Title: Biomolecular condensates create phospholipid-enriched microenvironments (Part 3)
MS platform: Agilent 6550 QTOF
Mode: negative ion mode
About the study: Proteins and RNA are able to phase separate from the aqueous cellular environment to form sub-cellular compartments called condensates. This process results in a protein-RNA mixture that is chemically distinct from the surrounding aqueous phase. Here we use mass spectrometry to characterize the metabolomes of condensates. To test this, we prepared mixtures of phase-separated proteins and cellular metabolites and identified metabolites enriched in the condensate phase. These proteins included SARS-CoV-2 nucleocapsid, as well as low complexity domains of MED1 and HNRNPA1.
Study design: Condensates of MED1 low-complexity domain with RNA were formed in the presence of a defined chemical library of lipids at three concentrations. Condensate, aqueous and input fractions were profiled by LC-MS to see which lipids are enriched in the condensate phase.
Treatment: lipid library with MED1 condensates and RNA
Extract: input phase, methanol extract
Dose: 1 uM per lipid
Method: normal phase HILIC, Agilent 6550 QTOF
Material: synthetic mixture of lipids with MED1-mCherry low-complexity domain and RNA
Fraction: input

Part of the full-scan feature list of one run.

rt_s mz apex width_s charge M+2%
1232 292.155 1.3e5 38 - -
1256 292.155 1.2e5 15 - -
1264 291.153 1.1e6 43 - -
1318 342.000 8.4e4 173 - -
1320 344.998 1.8e5 183 - -
1323 343.996 1.4e6 172 - -
1372 292.892 9.5e4 233 - -
1372 349.918 8.6e4 166 - -
1373 544.847 3.9e4 121 - -
1375 272.937 1.4e5 207 - -
1376 257.925 5.2e4 203 - -
1376 498.895 4.7e4 88 1 -
1376 259.921 4.3e4 185 - -
1377 336.899 3.3e5 195 - -
1377 258.921 2.0e5 204 - -
1377 484.880 1.9e5 108 1 23
1377 394.921 1.5e5 117 1 19
1377 440.873 1.1e5 134 1 -
1377 588.854 7.3e4 102 1 -
1377 587.856 5.8e4 101 - -
1377 338.897 5.3e4 186 - -
1378 350.915 3.6e5 180 1 17
1378 380.906 3.4e5 133 1 17
1378 393.925 6.5e4 119 - -
1378 439.876 5.5e4 124 - -
1378 276.932 5.5e4 201 - -
1379 155.002 2.9e5 570 - -
1379 232.925 2.1e5 239 - -
1379 483.883 1.2e5 117 - -
1379 364.930 7.9e4 178 - -
1379 316.944 4.6e4 144 - -
1379 405.158 4.4e4 97 - -
1380 379.909 1.6e5 129 - -
1380 335.902 7.7e4 190 - -
1380 310.902 7.0e4 225 1 22
1381 246.940 9.9e4 281 - -
1381 302.929 6.0e4 155 - -
1382 337.899 7.7e4 171 - -
1383 260.919 4.1e4 207 - -
1384 292.946 4.2e4 165 - -
1394 505.061 4.4e4 191 - -
1395 340.000 5.1e4 132 - -
1398 487.050 6.1e4 220 - -
1417 305.100 1.5e7 311 1 2
1422 290.100 2.3e5 327 - -
1423 273.073 1.3e5 331 - -
1431 611.205 7.7e4 111 - -
1431 194.906 4.0e4 177 - -
1467 138.988 6.0e4 432 - -
1482 291.085 1.1e7 100 1 -
1489 293.089 2.1e5 99 - -
1490 153.004 6.7e4 181 - -
1542 141.017 5.5e5 58 1 -
1563 156.991 4.9e5 6 1 7
1563 251.093 4.9e4 14 1 -
1564 329.039 1.4e5 7 1 9
1564 343.054 9.4e4 7 - -
1564 366.995 4.0e4 5 - -
1577 233.078 3.9e4 17 - -
1610 233.081 4.4e4 26 - -
